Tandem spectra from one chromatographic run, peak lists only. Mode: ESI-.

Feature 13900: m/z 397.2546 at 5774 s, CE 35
strong (>30%): 343.4265 379.3733
medium (5-30%): 175.0601 217.2630 221.1852 229.2739 280.3346 323.3741 325.0941 327.3489 338.2862 353.3455 359.3293 365.1993
weak (<5%): 131.1545 150.9133 296.2769 307.3238 308.9196 345.2135 351.3587 355.1530

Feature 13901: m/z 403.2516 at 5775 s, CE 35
strong (>30%): 339.3153 385.3671 387.4182
medium (5-30%): 149.1075 173.0039 341.1859 357.4147 359.3051 367.4141 384.4026 386.1184
weak (<5%): 144.8786 151.0208 175.1649 186.7861 217.2008 232.9548 282.9763 290.3138 319.0215 371.1253 383.0534

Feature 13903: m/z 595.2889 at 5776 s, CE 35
strong (>30%): 241.0690 279.2639 315.1688
medium (5-30%): 222.9728 259.1000 333.1917 531.1842 577.3849
weak (<5%): 229.0904 269.3309 392.1035 434.4739 463.2372 476.2427 503.7748 522.5519 538.1511 549.4924 558.7913 578.4056 579.5853 580.7001

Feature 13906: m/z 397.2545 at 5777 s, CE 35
strong (>30%): 254.7925 359.0592 369.0723 379.2328 380.0234
medium (5-30%): 175.0899 191.0095 195.0033 242.2631 279.2627 292.8209 306.9331 311.2952 313.0434 323.2238 339.1420 350.9481 353.3522 355.4177 365.3443 367.2011 377.0900

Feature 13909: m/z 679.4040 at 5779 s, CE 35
strong (>30%): 277.2415 401.2946 635.2961
medium (5-30%): 253.1911 419.2449 513.1240 557.4440 615.1646 633.4929 661.2607
weak (<5%): 211.1370 249.1852 293.2893 299.2297 415.4705 447.1010 451.2405 499.4279 574.9012 587.3238 603.3393 625.1680

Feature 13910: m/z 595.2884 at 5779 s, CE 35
strong (>30%): 241.0927 315.1568
medium (5-30%): 223.0659 299.3385 333.0757 415.5085 539.4453 549.2582 551.2336 576.9488 577.5996 578.5922
weak (<5%): 278.8391 320.3889 424.1425 431.2277 443.0179 527.4709 531.1652 533.9657 541.0056 541.8152

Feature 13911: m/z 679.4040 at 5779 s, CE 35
strong (>30%): 277.2870 278.3430 636.1906
medium (5-30%): 253.3068 272.1819 331.2493 394.1384 418.9903 420.3074 430.4137 481.3228 503.7881 514.4650 540.2996 558.1856 596.1190 616.3632 633.0634 634.1495 643.1024 661.8105 662.5312

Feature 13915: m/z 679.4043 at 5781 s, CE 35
strong (>30%): 277.3212 635.2612
medium (5-30%): 401.2495 419.2112 447.1740 513.1746 615.4560 633.2746 661.3764
weak (<5%): 234.9067 253.2330 325.0818 393.0021 413.2682 443.3795 445.4305 461.1754 557.4612 577.0549 578.6780 605.0233 605.8198

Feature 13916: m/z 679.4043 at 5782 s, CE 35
strong (>30%): 277.2113 634.3269 636.3135
medium (5-30%): 211.2132 230.0679 249.2984 253.0666 271.3274 401.4391 402.2470 420.3283 447.3077 500.2932 513.2601 514.1331 548.2906 558.2660 599.1704 616.0981 633.2415 635.6369 662.5952

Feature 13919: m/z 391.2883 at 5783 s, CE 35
strong (>30%): 345.2665 373.3363
medium (5-30%): 327.3954 337.1812 375.3289
weak (<5%): 221.0403 263.1186 276.1155 280.2227 288.9055 311.2775 315.2632 317.3029 328.0492 329.2571 333.3246 335.2311 346.8711 347.6718 355.3145 371.3606 374.4118

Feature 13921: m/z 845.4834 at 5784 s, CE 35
strong (>30%): 699.6088
medium (5-30%): 553.5623 681.5284 780.9852
weak (<5%): 535.5656 698.9529 827.6172

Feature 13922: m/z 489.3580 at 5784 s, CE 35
strong (>30%): 427.4565
medium (5-30%): 426.7386 471.4947
weak (<5%): 411.4920 443.1702 444.8220 454.3025

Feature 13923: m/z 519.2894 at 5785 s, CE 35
strong (>30%): 501.3723 503.4316
medium (5-30%): 265.0856 457.4865 463.1910 465.4750 475.4175 476.4612 502.4211 504.5847
weak (<5%): 158.9057 160.8003 262.9833 266.2060 371.3419 378.4166 381.2126 435.2670 463.8103 483.3770 485.7069 491.5518

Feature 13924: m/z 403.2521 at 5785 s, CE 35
strong (>30%): 385.3914 387.3687
medium (5-30%): 183.0209 233.2460 276.1838 313.3501 339.3184 340.3762 341.2402 357.2258 359.4189 367.3443 384.6842 386.1847
weak (<5%): 117.0990 148.9903 154.8419 180.7991 229.1632 269.0533 304.9561 316.9531

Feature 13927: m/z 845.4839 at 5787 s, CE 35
strong (>30%): 699.5364
medium (5-30%): 553.5720 681.5476 781.0060
weak (<5%): 535.5416

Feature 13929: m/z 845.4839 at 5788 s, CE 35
strong (>30%): 699.5196 700.5378
medium (5-30%): 553.5663 554.5847 681.5865
weak (<5%): 535.5974 536.6539 682.6866 782.0403

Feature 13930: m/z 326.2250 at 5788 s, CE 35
strong (>30%): 135.0000
medium (5-30%): 146.8603 148.0685 174.1316 175.0760 189.1070 242.2216 257.1799 258.2039 307.3509 308.2917
weak (<5%): 116.1262 136.1174 161.0808 183.0744 190.1445 198.1008 239.1062 255.0772 259.9737 266.2833 311.1921

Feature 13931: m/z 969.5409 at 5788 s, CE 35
strong (>30%): 357.2407 638.6417 841.9493 850.5320 925.9304 936.4111 949.3575 951.7057
medium (5-30%): 381.2236 482.6813 536.3325 653.3646 799.9175 875.5486

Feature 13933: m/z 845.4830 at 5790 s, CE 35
strong (>30%): 699.5488 700.5357
medium (5-30%): 535.6132 553.5078 554.6172 681.4623
weak (<5%): 682.5337 782.1185

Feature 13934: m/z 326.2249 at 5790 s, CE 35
strong (>30%): 135.0094 242.1313 257.2453
medium (5-30%): 159.9832 174.1568 175.0453 182.8728 189.0689 258.1886 307.2945 308.2654
weak (<5%): 106.9293 122.0581 131.1283 148.0356 171.0408 183.8889 196.9420 199.0546 244.1709 282.1495 311.2711

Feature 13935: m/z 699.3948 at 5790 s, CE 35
strong (>30%): 279.3393 553.6011 681.7949
medium (5-30%): 225.0759 250.0674 375.2667 445.2704 449.4599 461.1340 506.9442 515.3174 535.3583 586.8502 655.5268 680.6563 683.6121 684.7343 697.3422
weak (<5%): 247.2212 302.7312 554.4290 653.0754

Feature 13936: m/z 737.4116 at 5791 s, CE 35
strong (>30%): 691.2629
weak (<5%): 253.2794 276.9912 445.3860 483.0967 484.8723 601.3383 623.5129 643.4910 652.7825 653.6869 695.4327 699.7386 701.4941 719.4742

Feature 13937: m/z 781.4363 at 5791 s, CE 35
strong (>30%): 735.6336
medium (5-30%): 253.2591 277.3422 717.5275 734.8846 736.5964 737.4128 762.5389 763.3975
weak (<5%): 225.0801 235.1430 239.0602 365.3301 433.4728 455.0880 456.9922 465.5234 475.4193 489.2564 527.1083 707.7846 745.2590

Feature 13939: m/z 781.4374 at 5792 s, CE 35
strong (>30%): 735.6099
medium (5-30%): 221.2195 277.2209 475.4810 513.0437 705.4114 717.3878 735.0049
weak (<5%): 239.2905 253.1107 350.1946 449.3539 457.1192 529.9560 538.1707 611.5464 627.4871 630.4756 679.9585 718.8765 762.7888 763.6507

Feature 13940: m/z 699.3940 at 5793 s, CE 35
strong (>30%): 279.3285 553.5895
medium (5-30%): 214.8848 373.3608 373.9976 375.2067 427.2620 437.4292 445.4702 579.4517 581.4743 614.7268 643.8441 650.2503 653.3760 654.3931 655.4833 659.2018 666.9467 681.3643 683.9001 685.0613

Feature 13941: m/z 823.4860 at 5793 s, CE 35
strong (>30%): 291.1551 417.3386 772.5777 777.3405 786.5414 805.3481 806.0005
medium (5-30%): 389.1135 465.0984 493.0154 501.5988 563.6189 569.8374 662.2646 697.1780 710.9135 747.6168 751.8262 785.6288 787.6157 795.5746 806.9457

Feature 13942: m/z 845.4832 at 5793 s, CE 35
strong (>30%): 700.6005
medium (5-30%): 553.5876 554.6130 699.5474 701.5655
weak (<5%): 535.3909 536.4948 555.4153 681.5660 682.4984 683.6912 829.6606

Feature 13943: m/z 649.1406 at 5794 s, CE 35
strong (>30%): 605.2576
medium (5-30%): 236.2116 260.0685 330.2403 391.4241 395.1311 410.3633 449.0363 478.5198 492.7457 586.5434 587.8956 590.1934 591.3527 594.4581 604.2508 611.4615 612.7768 619.2606 621.1834 630.2531 631.0350

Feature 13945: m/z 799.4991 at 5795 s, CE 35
strong (>30%): 413.2610 431.3833 487.4315 505.3637
medium (5-30%): 311.3416 725.5674
weak (<5%): 267.1913 369.4105 413.8640 415.2515 439.5394 459.3764 469.2367 540.6146 566.4636 641.7359 715.3030 727.4462 752.9925 753.7962 755.5510 781.7934

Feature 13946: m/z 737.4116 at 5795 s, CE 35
strong (>30%): 692.3476
medium (5-30%): 691.5545
weak (<5%): 277.2932 278.2283 488.3561 512.8445 514.1110 592.5178 596.8819 648.2792 665.1094 675.1769 720.0225

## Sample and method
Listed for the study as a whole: Petroselinum crispum, blank sample
Mass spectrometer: LTQ-FT (Thermo Fisher Scientific)
Sample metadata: cultivar: Paramount; tissue: shoot; treatment: cultivation shelf grown; organism: Petroselinum crispum
Dataset: LC-MS analysis of parsley
